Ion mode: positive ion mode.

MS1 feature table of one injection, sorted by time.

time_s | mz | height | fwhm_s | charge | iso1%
235 | 209.159 | 4.5e1 | 3 | - | -
235 | 1276.247 | 3.2e1 | 3 | - | -
235 | 668.096 | 1.9e1 | 3 | - | -
235 | 645.154 | 1.7e1 | 3 | - | -
236 | 627.158 | 4.8e1 | 4 | - | -
236 | 666.095 | 3.9e1 | 3 | - | -
236 | 333.040 | 2.8e1 | 3 | - | -
236 | 447.103 | 2.5e1 | 3 | - | -
238 | 143.044 | 9.0e0 | 3 | - | -
238 | 141.963 | 3.2e1 | 15 | - | -
239 | 186.961 | 3.7e1 | 18 | - | -
240 | 117.935 | 9.5e0 | 4 | - | -
241 | 355.072 | 1.1e1 | 4 | - | -
241 | 610.272 | 1.0e1 | 2 | - | -
242 | 209.157 | 3.0e1 | 4 | - | -
242 | 191.147 | 2.3e1 | 3 | - | -
242 | 114.972 | 1.2e1 | 8 | - | -
242 | 115.966 | 1.1e1 | 6 | - | -
242 | 652.807 | 3.9e1 | 4 | - | -
242 | 111.019 | 2.6e1 | 3 | - | -
244 | 1695.476 | 3.7e1 | 2 | - | -
244 | 1151.301 | 3.6e1 | 3 | - | -
244 | 900.139 | 2.0e1 | 3 | 2 | 66
244 | 310.046 | 1.9e1 | 4 | - | -
244 | 584.116 | 1.4e1 | 3 | - | -
244 | 1747.356 | 3.5e1 | 3 | - | -
244 | 593.622 | 1.0e1 | 3 | - | -
245 | 438.000 | 4.6e1 | 4 | - | -
245 | 731.055 | 3.7e1 | 2 | - | -
245 | 927.192 | 1.6e1 | 2 | - | -
246 | 787.221 | 4.4e1 | 4 | - | -
246 | 596.177 | 2.8e1 | 4 | - | -
247 | 481.097 | 1.9e1 | 3 | - | -
248 | 159.109 | 2.0e1 | 5 | - | -
248 | 111.986 | 1.3e1 | 10 | - | -
248 | 130.010 | 1.2e1 | 2 | - | -
249 | 1338.348 | 1.4e1 | 3 | - | -
250 | 1182.222 | 5.3e1 | 4 | - | -
250 | 619.072 | 4.9e1 | 4 | - | -
250 | 592.113 | 4.2e1 | 3 | - | -
250 | 695.631 | 1.4e1 | 4 | - | -
250 | 660.096 | 1.2e1 | 3 | - | -
250 | 331.554 | 1.1e1 | 4 | - | -
250 | 548.157 | 4.3e1 | 5 | - | -
250 | 330.555 | 2.9e1 | 2 | - | -
250 | 591.611 | 2.4e1 | 3 | - | -
250 | 158.009 | 2.1e1 | 11 | - | -
250 | 310.041 | 2.1e1 | 2 | - | -
251 | 593.127 | 2.8e1 | 3 | - | -
251 | 100.510 | 1.1e1 | 6 | - | -
251 | 156.978 | 1.2e1 | 7 | - | -
252 | 181.054 | 3.3e1 | 4 | - | -
252 | 159.102 | 2.7e1 | 3 | - | -
253 | 115.969 | 1.3e1 | 7 | - | -
253 | 114.973 | 1.1e1 | 4 | - | -
254 | 757.234 | 3.1e1 | 5 | - | -
254 | 112.963 | 1.1e1 | 15 | - | -
254 | 110.020 | 1.0e1 | 23 | - | -
254 | 141.962 | 3.0e1 | 6 | - | -
254 | 757.225 | 2.4e1 | 3 | - | -
255 | 611.154 | 4.2e1 | 6 | - | -
257 | 155.002 | 9.1e0 | 4 | - | -
257 | 529.043 | 3.3e1 | 4 | - | -
257 | 946.173 | 2.4e1 | 3 | - | -
257 | 1211.337 | 2.2e1 | 3 | - | -
257 | 1189.328 | 1.6e1 | 2 | - | -
258 | 128.956 | 3.0e1 | 3 | - | -
258 | 636.247 | 3.0e1 | 2 | - | -
258 | 566.168 | 2.1e1 | 3 | - | -
259 | 111.986 | 1.5e1 | 4 | - | -
260 | 612.173 | 1.3e1 | 5 | - | -
260 | 110.017 | 1.2e1 | 7 | - | -
261 | 186.959 | 3.8e1 | 7 | - | -
261 | 100.510 | 9.1e0 | 13 | - | -
261 | 114.976 | 9.1e0 | 4 | - | -
262 | 235.183 | 2.8e1 | 3 | - | -
262 | 593.144 | 2.7e1 | 12 | - | -
262 | 159.966 | 1.2e1 | 6 | - | -
262 | 156.970 | 1.1e1 | 7 | - | -
262 | 145.934 | 1.2e1 | 6 | - | -
263 | 339.075 | 1.3e1 | 5 | - | -
263 | 130.972 | 4.6e1 | 8 | - | -
263 | 141.965 | 3.2e1 | 11 | - | -
263 | 542.202 | 2.9e1 | 3 | - | -
263 | 406.057 | 1.7e1 | 2 | - | -
263 | 147.048 | 1.2e1 | 3 | - | -
264 | 540.203 | 2.0e1 | 3 | - | -
264 | 115.965 | 1.0e1 | 4 | - | -
265 | 678.589 | 1.1e1 | 3 | - | -
265 | 990.194 | 1.1e1 | 4 | - | -
265 | 647.164 | 5.3e1 | 4 | - | -
265 | 1464.305 | 2.6e1 | 4 | 1 | 115
265 | 559.061 | 2.4e1 | 3 | - | -
265 | 649.145 | 2.4e1 | 4 | - | -
265 | 652.126 | 2.1e1 | 3 | - | -
265 | 803.188 | 1.2e1 | 3 | - | -
265 | 130.012 | 1.2e1 | 9 | - | -
265 | 732.641 | 1.1e1 | 3 | - | -
265 | 724.096 | 1.0e1 | 4 | - | -
265 | 666.103 | 9.1e0 | 3 | - | -
266 | 631.232 | 1.4e1 | 3 | - | -
268 | 128.956 | 4.6e1 | 20 | - | -
268 | 141.963 | 3.6e1 | 5 | - | -
268 | 145.933 | 1.3e1 | 5 | - | -
268 | 102.013 | 1.0e1 | 6 | - | -
268 | 169.977 | 9.1e0 | 6 | - | -
269 | 580.174 | 5.3e1 | 3 | - | -
269 | 186.962 | 3.3e1 | 8 | - | -
269 | 303.056 | 3.0e1 | 4 | - | -
269 | 115.968 | 1.1e1 | 4 | - | -
269 | 737.087 | 2.5e1 | 4 | - | -
269 | 737.412 | 1.8e1 | 4 | - | -
270 | 801.235 | 4.8e1 | 3 | - | -
270 | 186.965 | 3.5e1 | 5 | - | -
270 | 593.159 | 2.7e1 | 6 | - | -
272 | 653.143 | 4.8e1 | 3 | 1 | 23
272 | 715.143 | 4.5e1 | 4 | 1 | 25
273 | 594.169 | 1.1e1 | 7 | - | -
273 | 358.311 | 1.2e1 | 3 | - | -
273 | 112.960 | 1.2e1 | 5 | - | -
273 | 130.007 | 1.0e1 | 8 | - | -
274 | 480.228 | 1.3e1 | 3 | - | -
274 | 102.017 | 1.2e1 | 6 | - | -
275 | 128.953 | 4.4e1 | 5 | - | -
275 | 648.085 | 1.1e1 | 3 | - | -
275 | 790.216 | 5.3e1 | 3 | - | -
275 | 755.190 | 3.2e1 | 3 | - | -
275 | 110.021 | 1.5e1 | 12 | - | -
275 | 111.988 | 1.2e1 | 4 | - | -
276 | 785.202 | 2.1e1 | 4 | - | -
277 | 819.213 | 2.1e1 | 4 | - | -
278 | 370.253 | 4.1e1 | 4 | - | -
278 | 186.960 | 3.6e1 | 9 | - | -
278 | 163.137 | 2.8e1 | 3 | - | -
278 | 169.979 | 9.1e0 | 8 | - | -
278 | 565.166 | 1.9e1 | 5 | - | -
278 | 112.017 | 1.8e1 | 9 | - | -
279 | 159.968 | 1.0e1 | 10 | - | -
279 | 323.131 | 5.2e1 | 4 | - | -
279 | 171.998 | 1.3e1 | 9 | - | -
280 | 102.012 | 1.1e1 | 3 | - | -
280 | 341.143 | 5.0e1 | 3 | - | -
280 | 358.146 | 4.6e1 | 4 | - | -
281 | 609.182 | 2.6e1 | 6 | - | -
281 | 100.512 | 1.2e1 | 4 | - | -
281 | 165.059 | 4.1e1 | 3 | - | -
282 | 111.985 | 1.7e1 | 9 | - | -
282 | 280.065 | 1.7e1 | 4 | - | -
282 | 145.936 | 1.4e1 | 4 | - | -
284 | 130.968 | 5.1e1 | 5 | - | -
285 | 655.189 | 4.2e1 | 2 | - | -
285 | 625.187 | 2.0e1 | 5 | - | -
285 | 115.966 | 1.2e1 | 8 | - | -
286 | 139.989 | 1.2e1 | 5 | - | -
287 | 172.001 | 1.2e1 | 5 | - | -
287 | 624.283 | 1.7e1 | 4 | - | -
287 | 578.155 | 1.2e1 | 5 | - | -
288 | 186.958 | 3.3e1 | 4 | - | -
288 | 145.938 | 1.0e1 | 6 | - | -
288 | 186.961 | 3.8e1 | 16 | - | -
289 | 112.963 | 1.2e1 | 7 | - | -
289 | 130.012 | 1.2e1 | 5 | - | -
290 | 757.199 | 1.4e1 | 4 | - | -
291 | 428.074 | 4.7e1 | 3 | 2 | 43
291 | 678.094 | 2.8e1 | 3 | - | -
291 | 165.060 | 2.4e1 | 4 | - | -
291 | 823.209 | 4.8e1 | 4 | - | -
291 | 815.200 | 2.8e1 | 3 | 1 | 46
291 | 828.672 | 1.2e1 | 3 | - | -
291 | 430.080 | 9.1e0 | 3 | - | -
292 | 800.720 | 1.4e1 | 5 | - | -
293 | 1594.354 | 3.8e1 | 2 | 1 | 92
293 | 413.066 | 2.8e1 | 3 | - | -
293 | 827.138 | 2.5e1 | 3 | - | -
293 | 785.183 | 2.5e1 | 3 | 1 | 48
293 | 798.165 | 2.2e1 | 4 | - | -
293 | 211.136 | 1.2e1 | 4 | - | -
293 | 177.060 | 3.9e1 | 2 | - | -
293 | 624.285 | 3.6e1 | 3 | - | -
294 | 626.183 | 2.1e1 | 3 | - | -
294 | 154.991 | 1.1e1 | 5 | - | -
294 | 117.940 | 1.0e1 | 5 | - | -
296 | 130.016 | 1.9e1 | 6 | - | -
296 | 321.067 | 1.2e1 | 3 | - | -
296 | 102.016 | 1.3e1 | 5 | - | -
296 | 154.996 | 1.2e1 | 10 | - | -
297 | 207.070 | 2.8e1 | 3 | - | -
297 | 143.042 | 8.8e0 | 5 | - | -
297 | 581.161 | 3.1e1 | 4 | - | -
297 | 515.152 | 2.5e1 | 3 | - | -
297 | 159.970 | 1.2e1 | 6 | - | -
298 | 577.166 | 4.5e1 | 8 | 1 | 32
298 | 141.963 | 3.8e1 | 12 | - | -
298 | 325.118 | 9.1e0 | 3 | - | -
299 | 355.129 | 1.9e1 | 3 | - | -
299 | 596.182 | 1.8e1 | 3 | - | -
299 | 114.974 | 1.1e1 | 7 | - | -
300 | 700.187 | 4.9e1 | 3 | 1 | 44
300 | 772.208 | 2.1e1 | 5 | - | -
300 | 110.020 | 1.3e1 | 20 | - | -
300 | 671.189 | 3.5e1 | 6 | - | -
300 | 594.280 | 3.2e1 | 7 | - | -
300 | 102.014 | 1.6e1 | 7 | - | -
300 | 112.964 | 1.0e1 | 5 | - | -
301 | 510.236 | 3.0e1 | 4 | - | -
301 | 189.101 | 1.5e1 | 3 | - | -
302 | 111.984 | 2.1e1 | 4 | - | -
302 | 141.964 | 3.6e1 | 24 | - | -
302 | 569.319 | 2.7e1 | 4 | - | -
302 | 565.160 | 2.7e1 | 3 | - | -
302 | 115.966 | 1.4e1 | 15 | - | -
303 | 186.961 | 3.5e1 | 8 | - | -
304 | 112.019 | 1.9e1 | 3 | - | -
306 | 111.021 | 4.8e1 | 44 | - | -
306 | 579.170 | 3.0e1 | 2 | - | -
306 | 112.959 | 1.2e1 | 5 | - | -
308 | 553.263 | 1.2e1 | 4 | - | -
308 | 133.104 | 2.4e1 | 3 | - | -
310 | 186.958 | 4.4e1 | 7 | - | -
310 | 655.206 | 2.4e1 | 6 | - | -
310 | 102.018 | 1.1e1 | 4 | - | -
311 | 639.195 | 4.3e1 | 4 | - | -
311 | 112.962 | 1.3e1 | 5 | - | -
312 | 158.003 | 2.0e1 | 8 | - | -
312 | 159.967 | 1.0e1 | 9 | - | -
312 | 158.008 | 2.8e1 | 9 | - | -
312 | 145.937 | 1.6e1 | 8 | - | -
312 | 130.012 | 1.4e1 | 11 | - | -
312 | 100.510 | 1.3e1 | 10 | - | -
313 | 171.998 | 1.3e1 | 4 | - | -
313 | 551.264 | 1.2e1 | 3 | - | -
313 | 184.995 | 1.0e1 | 6 | - | -
314 | 105.033 | 2.0e1 | 3 | - | -
314 | 115.967 | 1.2e1 | 4 | - | -
314 | 114.975 | 9.3e0 | 3 | - | -
314 | 449.118 | 9.1e0 | 5 | - | -
315 | 401.157 | 1.6e1 | 6 | - | -
315 | 123.046 | 1.0e1 | 3 | - | -
316 | 550.254 | 3.6e1 | 4 | - | -
316 | 843.177 | 1.6e1 | 4 | - | -
316 | 169.980 | 1.5e1 | 5 | - | -
317 | 829.188 | 4.5e1 | 4 | - | -
317 | 139.992 | 9.1e0 | 5 | - | -
317 | 115.970 | 1.2e1 | 3 | - | -
317 | 526.121 | 9.1e0 | 5 | - | -
318 | 1530.315 | 5.0e1 | 3 | 1 | 65
318 | 1041.182 | 3.6e1 | 3 | - | -
318 | 593.064 | 2.7e1 | 3 | - | -
318 | 633.085 | 2.5e1 | 3 | - | -
318 | 354.092 | 2.2e1 | 3 | - | -
318 | 898.146 | 8.4e0 | 4 | - | -
318 | 525.131 | 4.2e1 | 3 | - | -
318 | 757.204 | 3.9e1 | 3 | - | -
318 | 522.256 | 3.2e1 | 5 | - | -
319 | 758.220 | 2.0e1 | 4 | - | -
319 | 1009.189 | 3.7e1 | 2 | - | -
319 | 301.071 | 2.4e1 | 3 | - | -
319 | 631.107 | 1.2e1 | 4 | - | -
320 | 158.004 | 2.1e1 | 3 | - | -
320 | 112.960 | 1.1e1 | 4 | - | -
320 | 154.992 | 1.4e1 | 9 | - | -
321 | 130.013 | 1.5e1 | 3 | - | -
321 | 351.084 | 1.4e1 | 3 | - | -
322 | 145.933 | 1.1e1 | 10 | - | -
322 | 520.230 | 2.7e1 | 4 | - | -
323 | 171.994 | 1.9e1 | 4 | - | -
323 | 100.511 | 1.3e1 | 5 | - | -
323 | 117.939 | 9.1e0 | 6 | - | -
324 | 835.268 | 2.2e1 | 3 | - | -
324 | 464.141 | 1.3e1 | 4 | - | -
324 | 156.968 | 1.2e1 | 3 | - | -
326 | 520.241 | 3.3e1 | 6 | - | -
327 | 130.014 | 1.2e1 | 8 | - | -
327 | 149.028 | 1.2e1 | 3 | - | -
328 | 158.004 | 2.9e1 | 6 | - | -
328 | 492.137 | 1.6e1 | 5 | - | -
329 | 641.209 | 1.2e1 | 5 | - | -
329 | 509.138 | 1.8e1 | 4 | - | -
329 | 100.509 | 1.4e1 | 5 | - | -
331 | 745.221 | 3.0e1 | 3 | - | -
331 | 102.014 | 1.1e1 | 12 | - | -
332 | 714.202 | 4.3e1 | 3 | 1 | 48
332 | 186.960 | 3.9e1 | 7 | - | -
332 | 285.177 | 3.4e1 | 3 | - | -
332 | 515.157 | 4.6e1 | 3 | 1 | 33
332 | 671.200 | 3.9e1 | 3 | - | -
332 | 491.130 | 2.7e1 | 5 | - | -
332 | 447.227 | 2.2e1 | 3 | - | -
332 | 711.201 | 1.8e1 | 3 | - | -
333 | 141.966 | 3.7e1 | 8 | - | -
333 | 115.970 | 1.9e1 | 13 | - | -
334 | 836.273 | 1.3e1 | 2 | - | -
334 | 117.938 | 1.1e1 | 7 | - | -
334 | 130.009 | 1.0e1 | 5 | - | -
334 | 100.507 | 9.1e0 | 2 | - | -
335 | 433.251 | 2.7e1 | 2 | - | -
335 | 158.010 | 2.3e1 | 2 | - | -
336 | 114.970 | 1.2e1 | 4 | - | -
338 | 141.962 | 3.3e1 | 8 | - | -
338 | 130.017 | 1.4e1 | 7 | - | -
340 | 112.958 | 1.4e1 | 9 | - | -
342 | 114.976 | 1.0e1 | 3 | - | -
342 | 115.966 | 1.3e1 | 6 | - | -
342 | 156.969 | 1.1e1 | 6 | - | -
343 | 110.019 | 2.1e1 | 26 | - | -
343 | 145.934 | 1.2e1 | 5 | - | -
343 | 579.140 | 4.6e1 | 3 | - | -
344 | 186.961 | 4.2e1 | 18 | - | -
346 | 114.972 | 1.3e1 | 8 | - | -
347 | 158.005 | 2.2e1 | 10 | - | -
347 | 492.140 | 9.1e0 | 5 | - | -
347 | 115.969 | 1.7e1 | 5 | - | -
347 | 154.998 | 1.2e1 | 4 | - | -
348 | 130.013 | 1.6e1 | 7 | - | -
349 | 579.139 | 3.8e1 | 5 | - | -
349 | 156.973 | 1.5e1 | 6 | - | -
349 | 145.938 | 1.5e1 | 5 | - | -
351 | 139.993 | 1.1e1 | 3 | - | -
352 | 141.964 | 3.6e1 | 15 | - | -
353 | 1123.237 | 1.4e1 | 4 | - | -
353 | 112.017 | 2.5e1 | 37 | - | -
353 | 100.510 | 1.0e1 | 3 | - | -
354 | 159.970 | 1.3e1 | 8 | - | -
354 | 237.963 | 3.9e1 | 4 | - | -
354 | 139.042 | 3.2e1 | 4 | - | -
354 | 121.031 | 1.5e1 | 2 | - | -
354 | 401.132 | 9.1e0 | 3 | - | -
356 | 130.013 | 1.4e1 | 5 | - | -
358 | 1468.183 | 1.3e1 | 3 | - | -
358 | 117.966 | 1.0e1 | 6 | - | -
358 | 128.953 | 4.9e1 | 5 | - | -
359 | 687.196 | 2.8e1 | 3 | - | -
359 | 685.175 | 1.8e1 | 3 | - | -
360 | 112.019 | 2.8e1 | 6 | - | -
360 | 1310.154 | 1.2e1 | 5 | - | -
362 | 111.988 | 2.3e1 | 23 | - | -
362 | 112.961 | 1.7e1 | 4 | - | -
362 | 171.996 | 1.5e1 | 9 | - | -
363 | 114.974 | 1.2e1 | 6 | - | -
364 | 100.509 | 1.5e1 | 11 | - | -
364 | 130.014 | 1.2e1 | 5 | - | -
364 | 117.943 | 1.1e1 | 4 | - | -
365 | 659.199 | 3.7e1 | 5 | - | -
365 | 158.007 | 2.6e1 | 14 | - | -
365 | 145.936 | 1.6e1 | 3 | - | -
365 | 130.009 | 9.1e0 | 5 | - | -
366 | 102.016 | 1.4e1 | 4 | - | -
366 | 331.081 | 1.3e1 | 7 | - | -
366 | 671.182 | 1.1e1 | 4 | - | -
367 | 186.960 | 4.6e1 | 18 | - | -
367 | 159.969 | 1.4e1 | 6 | - | -
368 | 689.214 | 5.4e1 | 4 | - | -
369 | 130.013 | 1.7e1 | 5 | - | -
370 | 115.968 | 2.2e1 | 9 | - | -
372 | 130.009 | 1.7e1 | 4 | - | -
372 | 156.971 | 1.7e1 | 6 | - | -
372 | 112.958 | 1.6e1 | 10 | - | -
373 | 823.347 | 4.9e1 | 3 | 1 | 33
373 | 477.140 | 1.6e1 | 3 | - | -
374 | 241.891 | 1.3e1 | 6 | - | -
375 | 154.995 | 1.5e1 | 9 | - | -
375 | 117.934 | 1.0e1 | 9 | - | -
376 | 112.017 | 2.7e1 | 10 | - | -
376 | 111.985 | 2.4e1 | 6 | - | -
376 | 316.164 | 2.3e1 | 3 | - | -
376 | 111.519 | 1.0e1 | 6 | - | -
377 | 169.979 | 1.3e1 | 6 | - | -
377 | 158.006 | 3.0e1 | 19 | - | -
377 | 112.961 | 2.3e1 | 3 | - | -
377 | 169.985 | 1.9e1 | 6 | - | -
378 | 182.978 | 1.7e1 | 3 | - | -
378 | 331.079 | 9.1e0 | 4 | - | -
380 | 149.958 | 9.1e0 | 6 | - | -
381 | 669.192 | 2.1e1 | 3 | - | -
382 | 159.969 | 1.2e1 | 2 | - | -
382 | 100.511 | 1.2e1 | 12 | - | -
383 | 111.983 | 2.1e1 | 4 | - | -
383 | 102.015 | 1.2e1 | 13 | - | -
384 | 114.974 | 1.2e1 | 16 | - | -
385 | 547.290 | 2.4e1 | 3 | - | -
385 | 159.974 | 1.3e1 | 5 | - | -
385 | 115.968 | 1.8e1 | 18 | - | -
385 | 126.965 | 1.0e1 | 7 | - | -
386 | 141.963 | 4.2e1 | 32 | - | -
386 | 130.010 | 1.2e1 | 7 | - | -
387 | 177.133 | 1.3e1 | 3 | - | -
387 | 195.149 | 2.0e1 | 3 | - | -
387 | 149.134 | 9.1e0 | 3 | - | -
388 | 419.099 | 2.4e1 | 4 | - | -
388 | 258.891 | 1.0e1 | 9 | - | -
389 | 158.003 | 2.8e1 | 3 | - | -
389 | 145.931 | 1.6e1 | 7 | - | -
390 | 154.992 | 1.7e1 | 5 | - | -
391 | 156.968 | 1.2e1 | 7 | - | -
392 | 141.965 | 4.4e1 | 4 | - | -
393 | 145.935 | 1.9e1 | 7 | - | -
394 | 112.956 | 1.6e1 | 4 | - | -
395 | 100.510 | 1.5e1 | 11 | - | -
396 | 159.971 | 1.1e1 | 8 | - | -
396 | 1461.989 | 9.7e0 | 4 | - | -
